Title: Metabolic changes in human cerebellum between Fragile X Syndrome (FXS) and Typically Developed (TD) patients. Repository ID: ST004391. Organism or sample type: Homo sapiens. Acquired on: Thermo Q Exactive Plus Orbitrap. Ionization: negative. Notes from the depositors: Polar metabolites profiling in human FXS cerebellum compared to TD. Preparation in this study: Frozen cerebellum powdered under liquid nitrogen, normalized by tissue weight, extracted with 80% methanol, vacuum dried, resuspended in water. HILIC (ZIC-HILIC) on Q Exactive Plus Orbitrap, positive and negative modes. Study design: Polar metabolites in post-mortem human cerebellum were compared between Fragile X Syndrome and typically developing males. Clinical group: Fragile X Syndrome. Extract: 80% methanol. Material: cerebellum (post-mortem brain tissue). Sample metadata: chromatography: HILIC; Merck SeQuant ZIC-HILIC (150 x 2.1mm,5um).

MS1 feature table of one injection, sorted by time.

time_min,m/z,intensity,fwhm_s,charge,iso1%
4.26,191.093,2.5e4,6,-,-
4.26,137.891,2.4e4,42,-,-
4.26,116.071,2.4e4,7,-,-
4.26,255.099,3.1e4,11,-,-
4.28,84.008,1.9e5,25,-,-
4.28,259.149,1.1e5,23,-,-
4.28,213.089,5.2e4,6,-,-
4.28,202.073,4.1e4,10,-,-
4.28,239.101,3.3e4,19,-,-
4.28,190.073,3.1e4,6,-,-
4.28,138.030,3.1e4,9,-,-
4.28,99.044,2.5e4,15,-,-
4.28,318.167,2.4e4,25,-,-
4.28,378.040,2.4e4,25,1,42
4.31,121.028,2.0e5,16,-,-
4.31,90.922,1.0e5,18,-,-
4.31,321.142,3.3e4,25,-,-
4.31,144.110,3.0e4,22,-,-
4.31,138.019,2.6e4,16,-,-
4.31,168.102,2.3e4,19,-,-
4.31,343.131,2.2e4,19,-,-
4.33,249.091,7.1e4,23,-,-
4.33,201.088,5.4e4,22,-,-
4.33,189.033,3.8e4,13,-,-
4.33,302.097,2.9e4,20,-,-
4.36,358.071,1.6e5,21,1,17
4.36,260.104,5.0e4,16,-,-
4.36,96.055,4.9e4,4,-,-
4.36,113.034,4.1e4,15,-,-
4.36,135.055,3.0e4,10,-,-
4.36,139.050,2.6e4,10,-,-
4.36,183.102,2.3e4,19,-,-
4.38,220.101,8.8e4,21,1,13
4.38,245.097,4.0e4,20,1,28
4.38,280.128,2.8e4,16,-,-
4.38,249.055,2.3e4,10,-,-
4.41,270.044,6.4e4,11,-,-
4.41,160.061,6.2e4,16,-,-
4.41,110.975,5.4e4,15,-,-
4.41,288.157,4.2e4,39,1,20
4.41,604.035,2.7e4,7,-,-
4.43,718.363,7.5e4,13,-,-
4.43,220.107,4.3e4,19,-,-
4.43,164.046,3.0e4,12,-,-
4.43,218.114,2.2e4,12,-,-
4.46,221.093,1.3e5,14,1,17
4.46,717.694,9.3e4,31,3,123
4.46,118.932,3.2e4,116,-,-
4.46,288.930,4.7e4,23,-,-
4.46,387.014,2.4e4,15,-,-
4.48,195.033,1.3e5,15,-,-
4.48,708.350,1.2e5,26,3,124
4.48,205.065,5.1e4,29,-,-
4.48,197.042,2.9e4,10,-,-
4.48,611.043,2.3e4,13,-,-
4.48,233.972,6.6e4,10,-,-
4.50,100.984,1.3e5,61,-,-
4.50,709.019,9.8e4,25,-,-
4.50,137.035,9.2e4,20,-,-
4.50,131.035,7.2e4,10,-,-
4.50,709.353,5.5e4,9,-,-
4.50,210.078,3.7e4,13,-,-
4.50,202.073,3.2e4,16,-,-
4.50,95.984,3.1e4,89,-,-
4.50,145.086,2.6e4,39,-,-
4.50,93.008,2.5e4,6,-,-
4.50,116.024,2.2e4,9,-,-
4.53,112.050,2.2e5,4,-,-
4.53,121.028,2.2e5,9,-,-
4.53,718.697,5.6e4,9,-,-
4.53,332.074,4.9e4,15,1,11
4.53,218.092,3.3e4,9,-,-
4.55,136.996,3.3e4,80,-,-
4.55,429.191,2.3e4,17,-,-
4.58,240.085,5.0e4,16,-,-
4.60,188.056,1.1e5,16,-,-
4.60,116.958,4.5e4,98,-,-
4.60,146.081,4.5e4,17,-,-
4.60,303.081,3.0e4,16,-,-
4.61,437.214,1.1e5,9,1,18
4.63,316.034,6.5e4,17,-,-
4.63,139.050,2.8e4,16,-,-
4.63,97.028,2.7e4,9,-,-
4.63,219.101,2.3e4,12,-,-
4.65,211.976,1.2e5,12,-,-
4.65,213.124,4.6e4,30,-,-
4.65,116.079,3.6e4,144,-,-
4.65,167.931,3.5e4,7,-,-
4.65,138.909,3.4e4,145,-,-
4.65,302.065,2.9e4,6,-,-
4.65,320.027,2.6e4,20,-,-
4.67,251.079,5.9e4,16,-,-
4.67,113.047,3.4e4,10,-,-
4.67,133.065,2.3e4,26,-,-
4.70,84.950,7.5e4,10,-,-
4.70,175.072,3.7e4,12,-,-
4.70,133.040,3.0e4,7,-,-
4.70,231.098,3.0e4,20,-,-
4.70,127.050,2.7e4,7,-,-
4.73,327.024,1.5e5,7,1,9
4.73,462.174,5.5e4,9,-,-
4.75,331.142,3.6e4,24,1,29
4.77,144.056,6.1e4,10,-,-
4.77,99.007,2.8e4,17,-,-
4.77,169.086,2.4e4,12,-,-
4.77,410.088,4.5e4,10,-,-
4.79,148.051,2.1e5,16,-,-
4.79,131.035,2.1e5,6,-,-
4.79,136.051,1.9e5,6,-,-
4.79,130.040,1.7e5,6,-,-
4.79,122.035,1.6e5,6,-,-
4.79,150.066,1.6e5,38,-,-
4.79,133.051,1.3e5,6,-,-
4.79,216.088,1.3e5,19,-,-
4.79,105.045,1.3e5,16,-,-
4.79,189.077,1.1e5,6,-,-
4.79,147.067,1.1e5,12,-,-
4.79,118.040,1.1e5,32,-,-
4.79,175.062,1.1e5,17,-,-
4.79,138.066,1.0e5,6,-,-
4.79,111.055,9.7e4,6,-,-
4.79,110.035,9.0e4,6,-,-
4.79,177.077,8.6e4,16,-,-
4.79,146.071,8.1e4,4,-,-
4.79,108.019,7.7e4,6,-,-
4.79,149.046,7.0e4,12,-,-
4.79,173.046,6.9e4,13,-,-
4.79,184.062,6.1e4,16,-,-
4.79,161.046,6.0e4,19,-,-
4.79,461.190,5.9e4,12,1,24
4.79,93.008,5.3e4,13,-,-
4.79,150.030,5.3e4,6,-,-
4.79,152.046,5.2e4,6,-,-
4.79,213.089,5.1e4,25,-,-
4.79,201.077,5.0e4,6,-,-
4.79,225.089,4.9e4,5,-,-
4.79,146.035,4.8e4,19,-,-
4.79,160.051,4.8e4,16,-,-
4.79,108.056,4.7e4,6,-,-
4.79,161.082,4.5e4,6,-,-
4.79,165.077,4.3e4,14,-,-
4.79,164.082,3.8e4,7,-,-
4.79,116.034,3.3e4,4,-,-
4.79,228.089,3.2e4,12,-,-
4.79,119.060,3.0e4,14,-,-
4.79,603.784,2.9e4,4,-,-
4.79,224.094,2.7e4,6,-,-
4.79,152.034,2.5e4,13,-,-
4.79,199.097,2.4e4,39,-,-
4.79,213.143,2.3e4,7,-,-
4.82,190.072,9.4e4,16,-,-
4.82,245.067,3.2e4,13,-,-
4.82,97.028,3.2e4,17,-,-
4.82,112.016,2.6e4,13,-,-
4.84,265.044,1.4e5,14,1,11
4.84,281.992,9.4e4,12,1,13
4.84,115.920,9.1e4,15,-,-
4.84,454.150,5.9e4,13,1,24
4.84,239.997,3.7e4,13,-,-
4.84,136.996,3.2e4,17,-,-
4.84,191.019,2.9e4,26,-,-
4.84,296.100,2.6e4,16,-,-
4.84,327.045,2.5e4,13,-,-
4.84,280.042,2.5e4,13,-,-
4.84,509.114,2.3e4,13,-,-
4.85,487.132,1.2e5,10,1,23
4.85,509.218,2.7e4,13,1,24
4.87,100.932,1.3e5,12,-,-
4.87,569.255,1.3e5,12,1,34
4.87,147.044,1.2e5,12,-,-
4.87,555.239,1.1e5,16,1,36
4.87,378.061,1.1e5,16,1,17
4.87,583.270,7.7e4,13,1,33
4.87,281.036,7.1e4,13,1,19
4.87,541.223,4.4e4,14,-,-
4.87,102.055,4.4e4,67,-,-
4.87,196.028,3.7e4,10,-,-
4.87,359.004,3.5e4,15,-,-
4.87,281.018,3.4e4,14,-,-
4.87,488.200,2.9e4,11,1,20
4.87,140.034,2.3e4,7,-,-
4.87,279.039,2.2e5,13,-,-
4.87,238.002,8.9e4,12,-,-
4.87,385.071,4.6e4,9,1,21
4.87,431.179,4.3e4,12,1,19
4.87,289.068,2.8e4,13,-,-
4.89,417.163,9.1e4,12,-,-
4.89,263.997,8.9e4,9,-,-
4.89,235.076,7.6e4,29,-,-
4.89,144.066,7.4e4,17,-,-
4.89,200.056,4.4e4,15,-,-
4.89,305.037,2.9e4,16,-,-
4.89,328.040,2.7e4,13,-,-
4.89,147.027,2.6e4,16,-,-
4.89,144.029,2.5e4,13,-,-
4.89,115.050,2.3e4,15,-,-
4.89,382.980,3.0e4,15,-,-
4.91,157.051,2.1e5,10,-,-
4.91,84.008,2.0e5,41,-,-
4.91,131.035,1.9e5,7,-,-
